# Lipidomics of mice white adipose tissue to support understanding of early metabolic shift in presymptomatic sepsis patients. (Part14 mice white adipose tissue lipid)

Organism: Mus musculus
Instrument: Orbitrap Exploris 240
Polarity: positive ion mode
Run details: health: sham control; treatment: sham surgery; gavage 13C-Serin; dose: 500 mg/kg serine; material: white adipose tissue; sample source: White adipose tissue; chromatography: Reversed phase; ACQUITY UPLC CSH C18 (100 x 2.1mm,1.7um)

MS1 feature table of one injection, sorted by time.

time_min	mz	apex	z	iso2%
5.28	645.475	4.4e5	2	-
5.29	804.226	4.4e6	1	59
5.29	783.110	3.7e6	1	66
5.29	767.135	2.9e6	1	59
5.29	818.242	2.0e6	1	56
5.29	747.152	5.8e5	1	27
5.30	701.559	3.6e6	1	12
5.30	746.154	6.6e5	-	-
5.30	673.168	5.2e5	-	-
5.31	674.165	4.2e5	1	16
5.31	1029.225	3.7e5	-	-
5.31	447.118	3.3e5	-	-
5.32	462.147	1.7e6	1	23
5.32	612.200	1.5e6	1	43
5.32	790.558	4.3e5	1	-
5.36	854.570	6.9e5	1	18
5.36	426.431	5.4e5	1	-
5.37	553.895	3.8e5	2	-
5.39	927.250	6.2e5	1	42
5.39	926.249	6.0e5	-	-
5.40	445.120	1.2e6	1	-
5.40	752.539	3.9e5	1	-
5.41	202.078	3.0e6	1	-
5.41	355.070	2.3e6	1	14
5.41	684.454	1.8e6	1	14
5.41	691.172	1.1e6	1	61
5.41	671.183	9.1e5	-	-
5.41	611.364	7.6e5	1	-
5.41	714.289	7.5e5	1	-
5.41	577.126	6.8e5	1	49
5.41	299.062	6.8e5	-	-
5.41	954.241	5.5e5	1	71
5.41	697.253	5.4e5	-	-
5.41	834.294	4.0e5	1	-
5.42	712.292	1.6e6	-	-
5.42	713.294	1.2e6	-	-
5.42	940.229	1.1e6	1	77
5.42	726.305	1.1e6	1	58
5.42	969.260	1.0e6	1	38
5.42	968.261	1.0e6	-	-
5.42	672.179	7.5e5	-	-
5.42	832.294	7.1e5	-	-
5.42	203.086	6.8e5	-	-
5.42	684.256	3.5e5	1	-
5.43	711.268	4.4e5	-	-
5.44	383.331	2.5e6	1	-
5.44	224.128	9.1e5	-	-
5.44	702.270	5.4e5	1	-
5.44	1000.268	3.5e5	1	85
5.45	716.229	2.2e6	1	53
5.45	804.266	8.6e5	-	-
5.45	805.265	7.1e5	1	36
5.45	730.246	3.6e5	-	-
5.47	834.528	5.5e5	1	-
5.49	837.620	6.4e5	1	23
5.49	419.314	4.1e5	2	-
5.50	972.164	4.1e5	-	-
5.52	973.165	4.1e5	1	44
5.53	741.195	6.8e5	1	53
5.53	746.154	6.7e5	-	-
5.54	818.241	1.6e6	1	56
5.54	804.227	1.5e6	1	57
5.54	783.110	1.1e6	1	68
5.54	745.154	8.1e5	-	-
5.54	747.152	5.8e5	1	22
5.54	833.296	4.7e5	-	-
5.55	767.135	1.2e6	1	55
5.56	517.903	1.8e6	2	-
5.56	1034.798	3.8e5	1	24
5.60	788.269	6.9e5	1	64
5.60	650.470	3.5e5	1	12
5.61	926.252	4.8e5	1	78
5.65	917.149	4.3e5	1	78
5.66	612.200	2.1e6	1	41
5.66	968.260	1.9e6	1	76
5.66	954.244	8.8e5	1	72
5.66	933.127	5.3e5	1	78
5.66	877.160	4.9e5	-	-
5.66	879.160	3.7e5	1	31
5.67	940.229	2.1e6	1	75
5.67	830.569	2.0e6	1	-
5.68	698.499	9.3e5	1	14
5.68	902.575	6.8e5	1	17
5.68	726.531	4.1e5	1	-
5.69	754.562	1.4e6	1	14
5.71	780.553	9.9e5	1	-
5.71	834.528	3.9e5	1	-
5.71	300.145	3.8e5	-	-
5.71	832.576	3.6e5	-	-
5.72	714.214	2.3e6	1	48
5.72	741.195	5.3e5	1	-
5.73	669.156	5.6e5	1	68
5.73	728.230	5.2e5	1	-
5.73	299.062	3.9e5	1	-
5.75	202.078	1.8e6	-	-
5.75	730.537	1.8e6	1	13
5.75	687.121	4.5e5	-	-
5.75	822.147	4.4e5	1	63
5.75	203.086	3.9e5	-	-
5.75	857.129	3.7e5	1	77
5.76	864.232	1.0e6	-	-
5.76	865.232	9.7e5	1	43
5.76	707.112	3.3e5	-	-
5.77	802.163	5.6e5	1	46
5.77	801.161	5.6e5	-	-
5.81	954.243	1.2e6	1	90
5.81	917.149	5.6e5	1	96
5.81	877.160	4.7e5	-	-
5.82	968.260	3.7e6	1	77
5.82	878.161	4.4e5	1	47
5.83	689.559	1.9e6	1	11
5.83	933.127	7.9e5	1	82
5.83	788.269	4.6e5	1	63
5.83	914.544	4.3e5	1	36
5.83	858.483	3.3e5	1	-
5.84	940.228	3.7e6	1	81
5.86	654.247	3.7e6	1	45
5.86	445.120	1.4e6	1	25
5.86	355.070	7.3e5	1	14
5.86	668.263	5.0e5	-	-
5.86	627.148	3.2e5	-	-
5.87	371.101	4.2e6	1	20
5.87	647.145	7.3e5	1	48
5.87	669.263	3.8e5	-	-
5.87	627.284	3.8e5	-	-
5.87	519.139	3.3e5	-	-
5.88	832.294	5.7e5	1	58
5.88	741.195	3.8e5	-	-
5.89	804.266	4.6e5	1	64
5.89	424.331	3.4e5	-	-
5.90	402.349	1.3e6	1	-
5.90	368.389	5.1e5	1	-
5.92	517.902	5.7e5	2	-
5.93	385.347	1.0e6	1	-
5.95	790.212	1.7e6	1	58
5.95	804.226	8.7e5	1	59
5.95	783.110	6.6e5	1	67
5.95	818.241	6.0e5	1	63
5.97	745.154	4.9e5	-	-
5.97	746.153	4.1e5	1	38
5.98	670.242	1.4e6	-	-
5.98	577.127	3.8e5	1	37
6.00	429.373	4.7e5	-	-
6.02	972.164	4.8e5	1	92
6.05	730.245	4.8e5	-	-
6.05	731.245	3.7e5	-	-
6.06	686.187	4.1e6	1	40
6.06	595.136	3.0e6	1	35
6.06	723.143	1.2e6	1	54
6.06	788.522	1.0e6	1	12
6.06	445.368	1.0e6	1	-
6.06	744.261	5.3e5	-	-
6.06	579.105	4.6e5	-	-
6.08	780.554	1.1e6	-	-
6.12	901.261	1.3e6	-	-
6.12	912.309	1.2e6	-	-
6.13	203.086	4.1e6	-	-
6.13	891.276	4.1e6	-	-
6.13	857.202	3.1e6	-	-
6.13	268.978	2.9e6	-	-
6.13	859.200	1.2e6	-	-
6.13	227.450	1.2e6	-	-
6.13	213.065	1.1e6	-	-
6.13	227.022	7.6e5	-	-
6.14	864.266	2.8e6	1	-
6.14	225.043	2.5e6	-	-
6.14	285.010	2.0e6	-	-
6.14	308.026	1.8e6	-	-
6.14	223.064	1.5e6	-	-
6.14	248.059	1.3e6	-	-
6.14	738.508	1.2e6	-	-
6.14	915.194	1.1e6	-	-
6.15	359.029	4.5e6	1	-
6.15	445.120	2.8e6	1	-
6.15	429.088	2.5e6	1	-
6.15	212.566	2.1e6	-	-
6.15	212.816	1.7e6	-	-
6.15	719.570	1.6e6	-	-
6.15	372.102	1.6e6	-	-
6.15	835.230	1.6e6	-	-
6.15	212.559	1.2e6	-	-
6.15	281.051	1.1e6	-	-
6.15	415.036	1.1e6	-	-
6.15	851.632	9.4e5	-	-
6.16	851.390	2.8e6	-	-
6.16	858.201	1.8e6	-	-
6.16	297.082	1.1e6	-	-
6.17	371.101	3.2e6	-	-
6.17	877.262	2.7e6	-	-
6.17	866.265	2.1e6	1	-
6.17	357.067	1.5e6	-	-
6.20	388.254	4.7e5	-	-
6.22	758.560	3.4e5	-	-
6.24	564.251	2.4e6	1	29
6.24	519.139	1.7e6	1	30
6.24	655.247	7.1e5	-	-
6.24	656.247	5.5e5	-	-
6.24	503.107	4.2e5	1	-
6.24	428.364	3.8e5	-	-
6.25	654.247	9.5e5	-	-
6.25	609.189	8.8e5	-	-
6.25	427.357	3.4e5	-	-
6.26	582.473	1.9e6	1	10
6.26	610.189	6.9e5	1	-
6.26	780.230	3.8e5	-	-
6.28	723.143	3.9e6	1	69
6.28	707.169	1.6e6	1	55
6.28	751.582	6.4e5	1	-
6.28	769.141	3.6e5	1	-
6.29	563.074	1.2e6	1	32
6.29	579.106	1.1e6	1	38
6.29	758.276	1.0e6	1	66
6.29	728.231	8.0e5	1	-
6.29	578.478	6.9e5	1	-
6.29	716.230	6.0e5	1	34
6.29	727.233	3.7e5	-	-
6.30	744.260	3.7e6	1	53
6.30	475.004	3.4e5	-	-
6.30	710.168	3.3e5	-	-
6.31	804.551	1.5e6	1	-
6.31	768.551	4.2e5	1	-
6.31	682.475	3.9e5	-	-
6.31	739.526	3.6e5	-	-
6.32	740.547	8.1e5	1	-
6.32	801.161	6.5e5	1	-
6.32	841.153	5.0e5	1	68
6.33	912.197	2.3e6	1	80
6.33	819.172	1.7e6	-	-
6.33	820.173	1.6e6	1	45
6.33	726.531	1.4e6	1	16
6.33	968.260	7.6e5	1	78
6.33	729.122	4.5e5	1	52
6.34	864.228	2.4e6	1	55
6.34	940.229	7.3e5	1	93
6.34	681.471	7.1e5	-	-
6.34	954.242	4.1e5	1	56
6.35	986.215	5.5e5	-	-
6.35	857.129	5.2e5	1	60
6.35	878.242	4.3e5	-	-
6.35	730.208	3.8e5	-	-
6.37	988.215	5.5e5	1	30
6.38	714.507	1.7e6	1	14
6.39	987.216	5.0e5	-	-
6.43	450.431	9.6e5	1	-
6.44	654.247	1.0e6	1	42
6.44	522.151	7.6e5	1	32
6.45	760.201	2.2e6	1	55
6.45	788.232	3.8e5	1	42
6.46	446.121	3.4e5	-	-
6.48	519.139	8.5e5	-	-
6.48	520.140	5.0e5	1	-
6.48	560.903	4.7e5	2	-
6.49	892.257	8.6e5	1	77
6.49	841.196	5.1e5	-	-
6.49	803.161	4.7e5	-	-
6.51	710.168	2.5e6	1	19
6.51	670.239	6.7e5	-	-
6.51	593.158	5.7e5	1	-
6.51	728.140	5.5e5	1	-
6.51	203.081	4.1e5	-	-
6.52	716.229	1.3e6	1	51
6.52	703.150	8.2e5	1	-
6.53	734.242	2.4e6	-	-
6.53	748.258	1.2e6	1	-
6.54	202.078	4.2e6	-	-
6.54	563.074	3.7e6	1	39
6.54	651.146	3.5e6	1	49
6.54	758.276	3.4e6	1	49
6.54	579.106	2.7e6	1	42
6.54	728.230	2.4e6	1	-
6.54	655.195	1.4e6	1	35
6.54	475.003	1.3e6	1	27
6.54	727.140	1.2e6	-	-
6.54	746.221	4.1e5	1	60
6.55	203.086	1.2e6	-	-
6.55	833.588	9.8e5	-	-
6.55	769.140	8.9e5	1	47
6.55	612.164	8.0e5	1	53
6.55	376.396	7.0e5	-	-
6.55	684.203	5.4e5	-	-
6.55	727.234	4.2e5	-	-
6.56	735.242	9.4e5	1	-
6.56	791.122	3.6e5	-	-
6.57	747.259	2.7e6	-	-
6.57	764.521	1.7e6	1	-
6.57	758.578	4.2e5	-	-
6.57	523.097	3.7e5	-	-
6.57	845.120	3.3e5	-	-
6.57	660.491	3.2e5	-	-
6.58	570.548	3.0e6	1	9
6.58	742.562	2.3e6	1	-
6.58	832.585	1.8e6	-	-
6.58	798.527	7.4e5	1	-
6.58	736.586	3.7e5	1	-
6.59	756.554	3.7e6	1	12
6.59	369.352	3.5e6	1	-
6.59	590.479	5.0e5	1	-
6.59	812.544	3.8e5	-	-
6.59	834.591	3.8e5	-	-
6.61	912.197	3.7e6	1	72
6.61	790.536	9.1e5	1	-
6.61	714.506	9.0e5	1	16
6.61	566.478	4.2e5	1	-
6.61	331.248	3.3e5	-	-
6.62	794.571	5.4e5	-	-
6.62	858.601	3.4e5	1	-
6.62	742.040	3.3e5	-	-
6.63	371.264	2.5e6	2	-
6.64	730.030	9.1e5	2	-
6.64	1081.315	3.8e5	2	-
6.64	714.558	3.5e5	2	-
6.64	766.534	3.3e5	-	-
6.65	722.548	2.9e6	2	-
6.65	659.490	6.5e5	2	-
6.66	1066.841	6.7e5	2	-
6.66	696.498	5.6e5	1	-
6.66	766.574	4.2e5	1	-
6.66	578.478	3.9e5	1	-
6.67	1073.833	6.2e5	2	-
6.67	986.217	5.1e5	1	-
6.67	371.241	4.6e5	-	-
6.68	1406.142	3.6e6	1	47
6.68	787.527	1.1e6	1	18
6.68	300.145	4.6e5	-	-
6.68	1417.630	3.5e5	2	-
6.69	1001.269	9.6e5	1	47
6.69	1000.268	8.7e5	-	-
6.69	841.526	8.6e5	1	-
6.69	802.491	6.9e5	1	-
6.69	860.451	6.9e5	1	40
6.69	685.566	4.9e5	1	-
6.69	813.533	4.5e5	1	-
6.70	741.527	3.3e6	1	14
6.70	870.479	7.1e5	1	-
6.70	793.545	5.0e5	-	-
6.70	855.514	3.5e5	1	-
6.74	828.551	6.8e5	1	25
6.75	836.199	2.6e6	1	61
6.75	878.241	4.0e5	1	61
6.75	801.161	4.0e5	1	70
6.76	864.230	1.0e6	1	72
6.77	640.231	1.7e6	1	45
6.77	520.225	6.2e5	1	30
6.77	892.257	5.6e5	-	-
6.77	893.261	5.3e5	1	41
6.82	968.259	1.2e6	1	75
6.82	910.218	7.6e5	-	-
6.82	911.219	7.1e5	-	-
6.82	954.244	5.0e5	-	-
6.84	772.528	5.3e5	-	-
6.84	438.347	5.0e5	1	-
6.84	955.245	4.8e5	1	-
6.85	706.539	2.7e6	1	11
6.85	416.365	2.5e6	1	4
6.85	940.228	1.2e6	1	81
6.85	770.570	7.0e5	1	-
6.85	433.368	3.8e5	1	-
6.85	415.357	3.4e5	-	-
6.90	1164.138	3.4e5	1	-
6.92	604.494	4.7e5	1	-
6.94	760.201	8.8e5	1	56
6.96	1001.269	4.1e5	1	-
6.96	1000.269	3.7e5	-	-
6.99	986.216	8.4e5	1	82
6.99	1043.279	4.4e5	1	46
6.99	1042.278	3.7e5	-	-
7.00	832.585	1.8e6	1	18
7.00	613.423	7.3e5	1	13
7.00	620.525	7.3e5	1	10
7.01	592.494	2.4e6	1	9
7.01	597.449	1.0e6	1	-
7.01	634.541	3.9e5	1	-
7.04	729.591	1.6e6	1	12
7.04	858.526	5.6e5	1	20
7.04	874.491	3.7e5	1	-
7.05	686.219	1.2e6	1	46
7.14	800.323	3.0e6	1	56
7.14	785.284	5.7e5	-	-
7.15	765.192	1.2e6	1	43
7.15	745.192	1.1e6	-	-
7.15	746.190	1.0e6	-	-
7.16	733.557	3.6e6	1	5
7.16	667.177	2.9e6	1	53
7.16	786.312	1.6e6	1	64
7.16	836.199	9.6e5	-	-
7.16	429.089	8.1e5	1	25
7.16	771.274	7.3e5	-	-
7.16	359.029	5.4e5	-	-
7.17	202.078	2.3e6	-	-
7.17	429.373	1.7e6	-	-
7.17	790.248	1.5e6	1	63
7.17	430.379	9.8e5	1	-
7.17	355.070	6.5e5	1	-
7.17	838.200	5.8e5	-	-
7.17	203.086	5.7e5	-	-
7.19	760.201	4.4e6	1	55
7.19	837.199	6.6e5	-	-
7.19	758.277	5.6e5	1	52
7.19	925.514	4.8e5	1	-
7.19	970.259	4.8e5	-	-
